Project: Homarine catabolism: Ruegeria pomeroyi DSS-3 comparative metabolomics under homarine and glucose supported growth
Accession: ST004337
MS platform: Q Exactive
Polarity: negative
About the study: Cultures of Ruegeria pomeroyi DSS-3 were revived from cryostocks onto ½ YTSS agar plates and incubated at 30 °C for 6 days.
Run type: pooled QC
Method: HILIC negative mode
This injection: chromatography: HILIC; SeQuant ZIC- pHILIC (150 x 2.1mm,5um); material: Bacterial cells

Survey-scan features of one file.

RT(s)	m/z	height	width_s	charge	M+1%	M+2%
506	286.9120	1.0e6	15	-	-	-
506	75.0075	8.5e5	5	-	-	-
507	288.9089	4.8e5	15	-	-	-
508	95.9789	7.8e5	9	-	-	-
511	75.0075	9.2e5	8	-	-	-
511	81.0446	7.5e5	23	-	-	-
516	61.9871	1.2e6	10	-	-	-
516	109.0395	7.5e5	5	-	-	-
516	121.0508	7.1e5	4	-	-	-
516	66.0085	5.6e5	5	-	-	-
516	171.0668	4.0e5	4	-	-	-
516	133.0508	3.7e5	4	-	-	-
517	96.9762	4.9e5	7	-	-	-
518	95.9789	7.0e5	4	-	-	-
520	75.0075	7.7e5	5	-	-	-
520	98.9656	6.9e5	8	-	-	-
523	134.8936	4.0e5	64	-	-	-
524	75.0075	7.5e5	5	-	-	-
524	130.9562	4.1e5	15	-	-	-
526	153.0386	5.8e5	15	-	-	-
528	75.0075	7.8e5	11	-	-	-
531	106.0399	6.6e6	4	1	6	-
531	107.0351	3.2e6	4	-	-	-
531	132.0557	1.9e6	4	1	9	-
531	121.0508	1.2e6	4	-	-	-
531	145.0510	8.9e5	4	-	-	-
531	133.0509	8.2e5	4	-	-	-
531	109.0395	8.1e5	4	-	-	-
531	118.0399	7.5e5	4	-	-	-
531	91.0289	7.3e5	4	-	-	-
531	120.0556	7.0e5	4	-	-	-
531	171.0668	6.8e5	4	-	-	-
531	131.0353	6.8e5	4	-	-	-
531	163.0617	5.9e5	4	-	-	-
531	157.0510	5.9e5	4	-	-	-
531	130.0400	5.9e5	4	-	-	-
531	134.0349	5.6e5	4	-	-	-
531	148.0507	5.2e5	4	-	-	-
531	147.0666	4.9e5	4	-	-	-
531	159.0667	4.7e5	4	-	-	-
531	175.0617	4.4e5	4	-	-	-
531	122.0348	4.1e5	4	-	-	-
531	136.0506	4.1e5	4	-	-	-
531	186.0778	3.6e5	4	-	-	-
531	105.0446	3.4e5	4	-	-	-
534	94.9238	5.8e5	20	-	-	-
538	94.9238	5.9e5	8	-	-	-
538	95.9789	5.4e5	8	-	-	-
539	246.0571	4.3e5	55	1	10	-
546	130.9562	3.4e5	9	-	-	-
550	94.9238	6.1e5	8	-	-	-
555	330.9190	7.1e5	37	-	-	-
556	92.9268	1.0e6	54	-	-	-
557	72.9419	3.5e5	32	-	-	-
558	94.9238	7.0e5	5	-	-	-
559	96.9685	4.7e6	43	1	1	41
559	70.9448	4.0e5	34	-	-	-
560	312.9084	4.6e5	38	1	25	47
561	141.0659	6.9e5	9	1	7	-
562	159.0766	6.2e6	9	1	7	-
564	130.9562	6.2e5	22	-	-	-
567	167.0202	1.6e6	9	1	6	-
567	209.9337	5.0e5	70	1	15	-
569	210.9311	1.9e6	70	-	-	-
570	208.9341	4.7e6	69	-	-	-
571	149.0445	3.4e5	7	-	-	-
572	109.0395	4.6e5	11	-	-	-
573	96.9762	5.7e5	20	-	-	-
577	96.9762	6.6e5	7	-	-	-
581	95.9789	1.0e6	27	-	-	-
584	91.0289	4.5e5	15	-	-	-
584	245.0430	4.4e5	11	-	-	-
585	75.0075	7.7e5	33	-	-	-
587	166.0535	8.7e5	80	-	-	-
589	160.0606	5.9e5	10	-	-	-
591	81.0446	7.3e5	41	-	-	-
592	95.9789	1.1e6	4	-	-	-
596	132.0557	8.5e5	4	-	-	-
600	95.9789	1.0e6	7	-	-	-
603	96.9762	7.6e5	14	-	-	-
605	128.0314	9.0e5	11	-	-	-
606	61.9871	1.8e6	92	-	-	-
608	81.0446	7.5e5	25	-	-	-
612	80.9639	5.7e5	45	-	-	-
619	96.9762	7.8e5	4	-	-	-
621	65.0132	3.9e5	4	-	-	-
622	83.0238	9.0e5	52	-	-	-
622	109.0395	7.3e5	39	-	-	-
623	194.9393	3.5e5	87	-	-	-
624	96.9762	7.3e5	4	-	-	-
625	95.9789	1.1e6	30	-	-	-
625	75.0075	7.5e5	32	-	-	-
629	81.0445	7.2e5	5	1	7	-
630	96.9762	8.0e5	7	-	-	-
631	145.0510	3.5e5	19	-	-	-
637	292.8915	5.3e5	101	-	-	-
640	310.9020	8.3e5	101	-	-	-
641	172.9571	8.0e6	105	-	-	-
641	154.9464	2.8e6	105	-	-	-
641	232.9244	1.7e6	103	-	-	-
643	61.9871	2.4e6	98	-	-	-
643	66.0085	7.7e5	7	-	-	-
644	95.9789	1.1e6	16	-	-	-
646	107.0351	8.9e5	12	-	-	-
646	81.0446	7.1e5	21	-	-	-
647	142.0499	4.2e5	13	-	-	-
649	173.9567	8.5e5	103	1	18	5
649	174.9539	5.6e5	102	-	-	-
651	96.9762	8.6e5	24	-	-	-
654	165.0185	1.3e6	14	1	10	-
654	121.0283	5.4e5	14	-	-	-
663	145.0609	5.3e6	12	1	6	-
663	319.0270	7.0e5	13	1	13	-
663	127.0502	4.1e5	13	-	-	-
664	95.9789	1.3e6	26	-	-	-
668	351.0409	7.6e5	16	-	-	-
669	96.9762	8.7e5	26	-	-	-
672	106.0398	3.3e6	4	-	-	-
672	107.0351	1.0e6	4	-	-	-
672	145.0510	3.9e5	4	-	-	-
676	95.9789	1.2e6	5	-	-	-
679	188.0557	4.0e5	12	-	-	-
687	109.0395	8.9e5	6	-	-	-
687	83.0238	7.6e5	7	-	-	-
687	75.0075	7.3e5	137	-	-	-
687	65.0132	5.0e5	4	-	-	-
688	81.0446	7.4e5	82	-	-	-
689	103.0582	3.8e5	16	-	-	-
690	61.0006	3.4e5	46	-	-	-
691	146.0449	6.9e7	17	1	6	1
691	102.0548	8.0e6	17	-	-	-
691	315.0811	1.5e6	19	1	14	-
692	128.0342	9.5e6	16	1	5	3
692	168.0269	9.4e5	23	-	-	-
693	106.0399	3.4e6	5	1	6	-
693	107.0351	1.2e6	5	-	-	-
693	132.0557	7.2e5	6	-	-	-
693	91.0289	5.3e5	5	-	-	-
693	145.0511	5.1e5	6	-	-	-
693	118.0399	3.8e5	5	-	-	-
695	320.0110	1.2e6	24	-	-	-
695	337.0630	4.2e5	22	1	13	-
696	397.9883	4.6e5	28	1	23	-
698	95.9789	1.2e6	22	-	-	-
699	76.9688	2.5e6	204	-	-	-
707	96.9762	8.5e5	30	-	-	-
708	172.9571	9.1e6	69	-	-	-
709	94.9793	2.3e7	220	-	-	-
709	95.9789	1.2e6	21	-	-	-
712	353.1492	1.8e6	14	-	-	-
712	96.9762	8.5e5	5	-	-	-
715	174.9539	6.2e5	62	-	-	-
715	96.9762	7.5e5	6	-	-	-
715	115.0389	3.4e5	10	-	-	-
718	132.0292	1.2e6	17	-	-	-
720	83.0238	5.3e5	10	-	-	-
721	154.9464	3.0e6	69	-	-	-
721	310.9021	8.1e5	49	-	-	-
721	147.0289	3.6e5	22	-	-	-
722	95.9789	1.2e6	5	-	-	-
726	61.9871	1.6e6	20	-	-	-
726	173.9567	9.6e5	67	-	-	-
728	95.9789	1.3e6	6	-	-	-
728	80.9639	6.7e5	124	-	-	-
729	232.9244	1.7e6	57	-	-	-
729	292.8915	5.1e5	52	-	-	-
730	96.9762	8.7e5	17	-	-	-
731	194.9393	3.7e5	106	-	-	-
732	121.0433	2.9e6	10	1	5	-
732	61.9871	1.6e6	7	-	-	-
734	107.0351	1.1e6	11	-	-	-
734	117.0181	7.8e5	10	1	6	-
734	61.0167	3.4e5	4	-	-	-
735	109.0395	1.1e6	9	-	-	-
735	83.0238	9.9e5	8	-	-	-
735	91.0289	5.0e5	12	-	-	-
735	145.0510	4.8e5	11	-	-	-
735	68.0130	3.9e5	4	-	-	-
735	65.0132	3.7e5	10	-	-	-
735	92.0242	3.5e5	12	-	-	-
738	171.0152	4.8e5	11	-	-	-
739	95.9789	1.0e6	7	-	-	-
739	96.9762	7.8e5	9	-	-	-
740	83.0238	5.7e5	13	-	-	-
742	145.0132	1.8e6	11	1	6	-
742	101.0232	5.6e5	11	-	-	-
745	61.9871	1.5e6	11	-	-	-
745	95.9789	9.7e5	4	-	-	-
754	81.0446	6.3e5	27	-	-	-
758	83.0238	8.8e5	25	-	-	-
758	65.0132	3.9e5	4	-	-	-
759	61.9871	1.4e6	66	-	-	-
762	353.1492	1.7e6	13	-	-	-
766	165.0185	4.5e5	12	1	14	-
771	133.0132	3.6e6	11	1	5	-
780	81.0445	5.4e5	8	-	-	-
784	106.0398	2.9e6	11	-	-	-
784	91.0289	5.4e5	5	-	-	-
784	81.0445	5.2e5	4	-	-	-
785	107.0351	1.0e6	11	1	6	-
